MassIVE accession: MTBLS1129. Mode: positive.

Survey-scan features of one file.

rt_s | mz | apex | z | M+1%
55 | 189.520 | 4.2e3 | - | -
55 | 173.027 | 7.9e3 | - | -
55 | 272.956 | 6.8e3 | - | -
55 | 344.058 | 6.2e3 | - | -
55 | 247.048 | 4.0e3 | - | -
55 | 132.101 | 1.6e4 | 1 | 9
55 | 202.036 | 4.5e3 | - | -
55 | 240.972 | 4.3e3 | - | -
55 | 180.515 | 3.8e3 | - | -
55 | 205.995 | 3.5e3 | - | -
56 | 86.096 | 1.5e4 | 1 | 6
56 | 216.053 | 1.3e4 | - | -
56 | 205.063 | 1.3e4 | - | -
57 | 248.149 | 1.2e4 | - | -
58 | 273.951 | 9.3e3 | - | -
58 | 118.121 | 5.8e3 | - | -
58 | 220.023 | 4.7e3 | - | -
58 | 218.148 | 6.6e3 | 1 | 18
58 | 203.034 | 6.1e3 | - | -
58 | 176.038 | 8.1e3 | - | -
58 | 255.942 | 6.2e3 | - | -
58 | 236.995 | 3.8e3 | - | -
58 | 272.936 | 3.7e3 | - | -
58 | 126.991 | 3.7e3 | - | -
59 | 176.036 | 8.7e3 | - | -
60 | 301.143 | 1.2e4 | - | -
60 | 432.235 | 9.4e3 | 1 | 19
60 | 319.152 | 8.4e3 | - | -
60 | 470.185 | 6.7e3 | 1 | 18
60 | 200.077 | 6.1e3 | - | -
60 | 399.109 | 5.9e3 | - | -
60 | 364.140 | 4.4e3 | - | -
60 | 318.015 | 3.7e3 | - | -
60 | 286.026 | 3.5e3 | - | -
61 | 347.149 | 1.1e4 | 1 | 19
61 | 234.065 | 8.2e3 | - | -
61 | 268.016 | 4.2e3 | - | -
61 | 360.181 | 3.6e3 | - | -
61 | 275.090 | 6.2e3 | - | -
61 | 141.000 | 2.3e4 | - | -
61 | 198.939 | 2.1e4 | 1 | 14
61 | 77.037 | 1.8e4 | - | -
61 | 318.878 | 1.5e4 | - | -
61 | 88.021 | 1.5e4 | - | -
61 | 91.053 | 1.2e4 | - | -
61 | 231.907 | 1.1e4 | - | -
61 | 350.832 | 1.1e4 | - | -
61 | 259.990 | 6.4e3 | - | -
61 | 101.949 | 5.9e3 | - | -
61 | 216.949 | 4.2e3 | - | -
61 | 192.939 | 3.7e3 | - | -
63 | 327.055 | 6.7e3 | - | -
63 | 651.106 | 5.3e3 | - | -
63 | 613.159 | 1.7e4 | 1 | 25
63 | 308.083 | 1.7e4 | 2 | 19
63 | 355.075 | 4.0e3 | - | -
63 | 345.031 | 1.6e4 | 2 | 27
63 | 484.115 | 1.1e4 | 1 | 19
63 | 318.068 | 5.3e3 | 2 | 42
63 | 337.044 | 4.9e3 | 2 | 43
63 | 298.569 | 3.6e3 | 1 | 22
63 | 130.049 | 5.0e3 | - | -
65 | 220.020 | 4.6e3 | - | -
66 | 189.006 | 1.0e4 | - | -
66 | 145.003 | 3.7e3 | - | -
66 | 241.979 | 3.6e3 | - | -
67 | 156.040 | 6.7e3 | - | -
67 | 159.968 | 9.6e3 | - | -
68 | 273.951 | 9.7e3 | - | -
69 | 158.961 | 7.3e3 | - | -
69 | 272.936 | 4.0e3 | - | -
70 | 218.974 | 4.7e3 | - | -
70 | 202.011 | 3.6e3 | - | -
71 | 276.143 | 2.0e4 | 1 | 13
71 | 294.154 | 5.5e3 | - | -
71 | 175.047 | 4.7e3 | - | -
72 | 130.965 | 1.5e4 | - | -
73 | 185.114 | 5.3e3 | - | -
73 | 273.951 | 1.1e4 | - | -
73 | 255.942 | 8.2e3 | - | -
73 | 257.979 | 6.2e3 | - | -
73 | 202.015 | 3.7e3 | - | -
74 | 289.927 | 3.6e3 | - | -
74 | 307.907 | 3.4e3 | - | -
75 | 255.945 | 7.6e3 | - | -
75 | 218.974 | 5.1e3 | - | -
75 | 130.014 | 4.9e3 | - | -
75 | 268.103 | 2.5e4 | - | -
75 | 136.061 | 1.1e4 | - | -
75 | 290.084 | 6.7e3 | 1 | 12
76 | 153.066 | 4.3e3 | - | -
77 | 220.023 | 5.7e3 | - | -
77 | 272.933 | 5.0e3 | - | -
77 | 279.089 | 6.1e3 | - | -
77 | 348.070 | 4.9e3 | 1 | 14
77 | 176.553 | 4.4e3 | - | -
78 | 218.145 | 1.8e4 | - | -
78 | 129.979 | 4.0e3 | - | -
79 | 112.005 | 4.9e3 | - | -
79 | 279.910 | 3.8e3 | - | -
79 | 255.942 | 8.0e3 | - | -
80 | 145.000 | 3.5e3 | - | -
80 | 203.034 | 7.8e3 | - | -
80 | 241.976 | 3.6e3 | - | -
81 | 185.022 | 6.6e3 | - | -
81 | 130.015 | 4.2e3 | - | -
82 | 255.945 | 7.5e3 | - | -
83 | 218.977 | 4.2e3 | - | -
83 | 241.979 | 3.6e3 | - | -
83 | 272.933 | 4.9e3 | - | -
84 | 273.955 | 1.6e4 | - | -
85 | 186.050 | 4.6e3 | - | -
86 | 272.936 | 4.3e3 | - | -
86 | 307.904 | 3.7e3 | - | -
87 | 322.053 | 1.0e4 | - | -
87 | 412.079 | 4.6e3 | - | -
88 | 354.041 | 4.1e3 | - | -
88 | 284.099 | 2.6e4 | - | -
88 | 371.049 | 9.7e3 | 1 | 21
88 | 135.029 | 8.6e3 | - | -
88 | 229.152 | 7.4e3 | 1 | 15
88 | 368.049 | 5.9e3 | - | -
89 | 220.999 | 2.1e4 | - | -
89 | 153.058 | 9.5e3 | - | -
89 | 269.086 | 6.0e3 | - | -
89 | 193.003 | 5.9e3 | - | -
89 | 429.068 | 5.1e3 | - | -
89 | 154.021 | 5.0e3 | 2 | 19
89 | 370.028 | 4.9e3 | - | -
89 | 574.161 | 2.0e4 | 1 | 23
89 | 119.035 | 8.4e3 | - | -
89 | 412.071 | 5.0e3 | - | -
89 | 482.996 | 4.2e3 | 1 | 20
89 | 388.040 | 4.0e3 | 1 | 25
89 | 559.392 | 3.6e3 | - | -
90 | 159.027 | 1.5e4 | - | -
91 | 130.016 | 3.7e3 | - | -
91 | 198.939 | 1.8e4 | 1 | 14
91 | 285.101 | 1.8e4 | - | -
91 | 77.037 | 1.5e4 | - | -
91 | 163.027 | 1.4e4 | - | -
91 | 273.954 | 1.4e4 | - | -
91 | 88.020 | 1.3e4 | - | -
91 | 100.111 | 1.3e4 | - | -
91 | 350.832 | 1.1e4 | - | -
91 | 231.907 | 1.0e4 | - | -
91 | 197.172 | 1.0e4 | - | -
91 | 151.034 | 9.8e3 | - | -
91 | 368.844 | 7.2e3 | - | -
91 | 302.078 | 4.4e3 | - | -
91 | 317.055 | 4.4e3 | - | -
91 | 216.950 | 4.1e3 | - | -
91 | 427.995 | 3.6e3 | - | -
92 | 218.977 | 4.4e3 | - | -
92 | 274.965 | 3.5e3 | - | -
92 | 255.945 | 8.4e3 | - | -
93 | 111.010 | 4.7e3 | - | -
94 | 145.003 | 3.6e3 | - | -
95 | 279.910 | 3.5e3 | - | -
95 | 218.151 | 1.1e4 | - | -
96 | 158.026 | 2.6e4 | - | -
98 | 195.960 | 5.2e3 | - | -
98 | 236.999 | 3.6e3 | - | -
99 | 185.115 | 5.3e3 | - | -
99 | 154.987 | 4.9e3 | - | -
99 | 236.995 | 4.1e3 | - | -
99 | 185.559 | 3.7e3 | - | -
99 | 146.976 | 3.6e3 | - | -
99 | 241.979 | 3.6e3 | - | -
99 | 255.006 | 3.5e3 | - | -
100 | 272.936 | 4.7e3 | - | -
100 | 290.945 | 8.6e3 | - | -
101 | 173.078 | 1.6e4 | - | -
101 | 257.975 | 7.0e3 | - | -
102 | 279.092 | 5.9e3 | - | -
102 | 218.974 | 4.6e3 | - | -
102 | 236.995 | 3.5e3 | - | -
102 | 220.166 | 3.4e3 | - | -
102 | 162.006 | 4.6e3 | - | -
103 | 274.965 | 4.0e3 | - | -
103 | 218.151 | 1.1e4 | - | -
103 | 130.015 | 4.1e3 | - | -
103 | 128.019 | 2.3e4 | - | -
103 | 118.122 | 9.9e3 | 1 | 8
104 | 79.018 | 7.2e3 | - | -
104 | 257.979 | 6.9e3 | - | -
104 | 273.955 | 1.3e4 | - | -
104 | 187.056 | 5.7e3 | - | -
104 | 220.023 | 8.7e3 | - | -
105 | 160.987 | 1.5e4 | - | -
105 | 203.033 | 9.1e3 | - | -
105 | 257.975 | 7.4e3 | - | -
106 | 112.048 | 4.8e3 | - | -
106 | 245.096 | 4.4e3 | - | -
106 | 334.029 | 4.3e3 | 2 | 33
106 | 145.001 | 3.9e3 | - | -
106 | 134.116 | 1.3e4 | - | -
106 | 123.053 | 1.2e4 | - | -
106 | 293.073 | 7.5e3 | 1 | 13
107 | 126.990 | 4.5e3 | - | -
107 | 275.073 | 8.3e3 | - | -
107 | 255.945 | 7.7e3 | - | -
107 | 274.968 | 3.5e3 | - | -
108 | 328.146 | 3.5e3 | - | -
108 | 273.951 | 1.1e4 | - | -
109 | 334.522 | 4.2e3 | - | -
109 | 112.006 | 3.7e3 | - | -
109 | 273.955 | 1.1e4 | - | -
110 | 236.995 | 3.9e3 | - | -
110 | 174.051 | 3.6e3 | - | -
110 | 146.059 | 6.0e3 | - | -
110 | 209.091 | 5.4e3 | - | -
110 | 246.206 | 3.9e3 | - | -
110 | 192.065 | 1.0e4 | 1 | 11
110 | 272.933 | 5.4e3 | - | -
111 | 255.942 | 8.3e3 | - | -
111 | 167.012 | 9.6e3 | - | -
111 | 323.182 | 4.5e3 | - | -
111 | 236.999 | 4.2e3 | - | -
111 | 351.165 | 5.5e3 | 2 | 40
111 | 218.974 | 4.1e3 | - | -
112 | 124.086 | 3.9e3 | - | -
112 | 334.517 | 9.4e3 | - | -
112 | 358.210 | 3.6e3 | 3 | 79
112 | 355.040 | 2.6e4 | - | -
112 | 542.067 | 2.6e4 | 1 | 17
112 | 112.050 | 2.5e4 | - | -
112 | 327.059 | 2.2e4 | 2 | 22
112 | 630.085 | 1.9e4 | 1 | 20
112 | 136.061 | 1.7e4 | - | -
112 | 653.111 | 1.6e4 | 1 | 24
112 | 338.044 | 8.7e3 | 2 | 34
112 | 388.009 | 7.9e3 | 2 | 31
112 | 346.531 | 7.5e3 | - | -
112 | 668.032 | 7.1e3 | - | -
112 | 413.201 | 6.7e3 | - | -
112 | 397.015 | 6.3e3 | - | -
112 | 320.657 | 6.3e3 | - | -
112 | 355.538 | 5.4e3 | - | -
112 | 263.354 | 5.2e3 | - | -
112 | 280.674 | 5.0e3 | - | -
112 | 247.167 | 4.7e3 | - | -
112 | 347.045 | 4.4e3 | - | -
113 | 324.060 | 3.8e3 | - | -
113 | 669.104 | 1.8e4 | - | -
113 | 153.040 | 8.9e3 | - | -
113 | 335.057 | 6.7e3 | 2 | 30
113 | 550.119 | 6.4e3 | - | -
113 | 518.053 | 5.5e3 | - | -
113 | 363.035 | 4.6e3 | 2 | 22
113 | 479.579 | 9.1e3 | - | -
113 | 354.527 | 4.3e3 | - | -
114 | 498.554 | 5.8e3 | 2 | 52
114 | 310.175 | 5.7e3 | - | -
114 | 254.161 | 5.6e3 | - | -
114 | 707.051 | 4.1e3 | 1 | 32
114 | 716.390 | 3.7e3 | - | -
114 | 263.068 | 1.1e4 | - | -
114 | 369.111 | 2.1e4 | 1 | 19
114 | 131.049 | 1.5e4 | - | -
114 | 654.095 | 1.2e4 | 1 | 22
114 | 188.067 | 1.1e4 | - | -
114 | 93.068 | 1.0e4 | 1 | 12
114 | 234.059 | 7.4e3 | - | -
114 | 453.063 | 5.7e3 | - | -
114 | 572.136 | 5.2e3 | - | -
114 | 245.058 | 4.9e3 | - | -
114 | 210.050 | 4.5e3 | - | -
114 | 333.173 | 4.0e3 | - | -
114 | 102.046 | 2.0e4 | - | -
114 | 91.054 | 1.9e4 | 1 | 10
114 | 119.071 | 1.4e4 | - | -
114 | 333.990 | 1.1e4 | - | -
114 | 77.038 | 1.0e4 | - | -
114 | 302.000 | 8.6e3 | - | -
114 | 204.034 | 8.5e3 | - | -
114 | 120.870 | 6.0e3 | - | -
114 | 247.128 | 5.0e3 | - | -
114 | 117.056 | 4.7e3 | - | -
114 | 391.096 | 4.5e3 | - | -
114 | 480.261 | 4.0e3 | - | -
114 | 320.846 | 3.7e3 | - | -
115 | 304.161 | 4.7e3 | - | -
115 | 279.092 | 8.2e3 | - | -
115 | 589.139 | 9.1e3 | - | -
115 | 573.143 | 8.8e3 | - | -
116 | 306.051 | 1.2e4 | - | -
116 | 307.063 | 1.1e4 | - | -
116 | 462.104 | 9.0e3 | - | -
116 | 315.052 | 3.9e3 | - | -
116 | 367.148 | 2.7e4 | 1 | 17
116 | 336.069 | 2.1e4 | 1 | 13
116 | 617.201 | 8.5e3 | - | -
116 | 440.092 | 3.7e3 | 2 | 38
117 | 593.301 | 1.1e4 | - | -
117 | 364.709 | 6.9e3 | 2 | 38
117 | 386.685 | 6.7e3 | - | -
117 | 355.940 | 5.8e3 | - | -
117 | 356.190 | 3.7e3 | - | -
118 | 240.102 | 1.0e4 | 1 | 17
118 | 263.593 | 6.0e3 | - | -
118 | 262.083 | 4.4e3 | - | -
118 | 474.251 | 4.4e3 | 3 | 71
118 | 488.234 | 1.7e4 | 1 | 26
118 | 409.897 | 6.1e3 | - | -
118 | 346.966 | 4.6e3 | - | -
118 | 347.219 | 4.0e3 | - | -
118 | 236.995 | 3.7e3 | - | -
118 | 574.127 | 1.5e4 | 1 | 20
118 | 306.540 | 8.1e3 | - | -
118 | 552.737 | 5.1e3 | 2 | 55
118 | 315.547 | 3.8e3 | - | -
119 | 310.127 | 2.2e4 | 1 | 17
119 | 305.084 | 1.5e4 | - | -
119 | 328.139 | 8.9e3 | - | -
119 | 465.707 | 5.9e3 | - | -
119 | 218.974 | 4.5e3 | - | -
119 | 509.220 | 1.1e4 | 2 | 41
119 | 265.076 | 9.0e3 | - | -
119 | 408.221 | 6.4e3 | 2 | 45
119 | 443.722 | 3.8e3 | 2 | 37
119 | 220.023 | 3.7e3 | - | -
119 | 498.232 | 3.5e3 | - | -
119 | 487.238 | 6.3e3 | 2 | 46
120 | 359.536 | 3.5e3 | 3 | 47
120 | 364.874 | 2.0e4 | 3 | 63
120 | 185.023 | 7.1e3 | - | -
120 | 546.808 | 4.0e3 | 2 | 62
121 | 88.951 | 2.5e4 | - | -
121 | 198.938 | 1.8e4 | - | -
121 | 318.877 | 1.4e4 | - | -
121 | 398.209 | 1.0e4 | - | -
121 | 77.037 | 9.0e3 | - | -
121 | 350.831 | 8.7e3 | - | -
121 | 100.111 | 8.0e3 | - | -
121 | 416.211 | 7.1e3 | - | -
121 | 337.196 | 3.9e3 | - | -
121 | 273.951 | 8.9e3 | - | -
121 | 126.990 | 4.7e3 | - | -
121 | 129.978 | 3.9e3 | - | -
122 | 315.677 | 1.5e4 | - | -
122 | 297.803 | 8.7e3 | - | -
122 | 329.671 | 5.5e3 | - | -
122 | 438.214 | 5.0e3 | 1 | 25
122 | 430.229 | 5.0e3 | - | -
122 | 334.646 | 3.8e3 | - | -
122 | 348.102 | 1.7e4 | 1 | 13
122 | 446.200 | 1.1e4 | 2 | 42
122 | 407.688 | 9.1e3 | - | -
122 | 316.185 | 4.8e3 | - | -
122 | 387.183 | 3.8e3 | - | -
123 | 70.012 | 5.6e3 | - | -
123 | 176.554 | 4.9e3 | - | -
123 | 166.092 | 3.8e3 | - | -
123 | 170.059 | 2.3e4 | 1 | 13
123 | 214.583 | 1.4e4 | - | -
123 | 472.238 | 8.9e3 | 1 | 27
123 | 195.609 | 8.4e3 | - | -
123 | 204.133 | 8.2e3 | - | -
123 | 159.091 | 7.1e3 | - | -
123 | 132.080 | 6.3e3 | - | -
123 | 130.064 | 6.0e3 | - | -
123 | 412.196 | 5.0e3 | 1 | 32
123 | 206.070 | 4.3e3 | - | -
123 | 259.137 | 3.7e3 | - | -
123 | 311.124 | 4.2e3 | - | -
124 | 295.128 | 1.8e4 | 1 | 15
124 | 358.696 | 1.2e4 | 2 | 43
124 | 167.549 | 4.0e3 | - | -
124 | 502.249 | 3.8e3 | - | -
125 | 360.203 | 3.5e3 | 3 | 71
125 | 513.096 | 5.5e3 | 1 | 24
125 | 340.075 | 4.1e3 | - | -
126 | 405.156 | 1.1e4 | 1 | 23
126 | 272.933 | 6.4e3 | - | -
126 | 172.309 | 8.1e3 | - | -
126 | 375.874 | 3.9e3 | - | -
126 | 273.955 | 8.8e3 | - | -
126 | 481.245 | 3.8e3 | 1 | 30
127 | 220.117 | 1.7e4 | - | -
127 | 181.071 | 9.4e3 | - | -
127 | 195.120 | 3.8e3 | - | -
127 | 272.936 | 6.1e3 | - | -
128 | 377.688 | 9.8e3 | 2 | 45
128 | 126.991 | 5.1e3 | - | -
128 | 382.158 | 4.7e3 | - | -
128 | 281.151 | 4.4e3 | - | -
128 | 236.995 | 4.0e3 | - | -
128 | 273.951 | 9.0e3 | - | -
128 | 334.111 | 4.4e3 | - | -
128 | 327.162 | 1.0e4 | - | -
128 | 252.071 | 1.0e4 | - | -
128 | 425.178 | 5.5e3 | - | -
128 | 236.999 | 4.2e3 | - | -
128 | 327.668 | 3.8e3 | - | -
129 | 406.201 | 1.7e4 | 2 | 44
129 | 461.247 | 7.4e3 | 1 | 30
129 | 390.212 | 6.7e3 | 1 | 29
129 | 283.788 | 6.4e3 | - | -
129 | 456.245 | 5.7e3 | - | -
